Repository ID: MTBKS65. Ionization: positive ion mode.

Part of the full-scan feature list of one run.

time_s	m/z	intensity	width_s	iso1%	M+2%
1448	379.034	1.5e4	115	-	-
1448	142.097	1.0e4	18	-	-
1448	1102.622	8.5e3	32	-	-
1452	189.015	1.2e4	25	-	-
1452	1123.598	9.3e3	61	-	-
1454	540.928	8.2e3	23	-	-
1454	612.289	7.5e3	17	-	-
1454	1103.619	6.6e3	15	-	-
1456	308.000	1.3e4	27	-	-
1458	810.953	9.1e3	64	-	-
1458	1104.704	8.9e3	21	-	-
1461	540.593	8.6e3	36	-	-
1463	381.035	3.4e4	54	-	-
1463	541.280	2.0e4	49	-	-
1463	382.029	1.8e4	11	-	-
1463	198.185	1.4e4	50	-	-
1465	810.937	1.9e4	35	-	-
1465	304.645	8.5e3	22	-	-
1465	611.264	8.3e3	12	-	-
1470	249.206	2.2e4	30	-	-
1470	195.087	1.1e4	29	-	-
1470	609.235	8.4e3	45	-	-
1472	498.169	3.4e4	8	-	-
1472	812.417	1.3e4	45	-	-
1472	1118.764	1.2e4	10	-	-
1472	1121.730	1.2e4	32	-	-
1472	811.903	1.1e4	39	-	-
1475	493.116	9.6e3	104	-	-
1475	235.185	6.8e3	19	-	-
1477	224.185	1.9e4	14	-	-
1477	304.646	8.7e3	32	-	-
1477	405.452	6.9e3	35	-	-
1481	199.029	1.0e4	53	-	-
1483	223.619	9.6e3	29	-	-
1483	811.439	8.8e3	27	-	-
1483	117.590	6.9e3	12	-	-
1484	223.615	1.5e4	39	-	-
1484	607.264	1.4e4	45	-	-
1484	405.208	1.0e4	29	-	-
1484	377.046	9.4e3	14	-	-
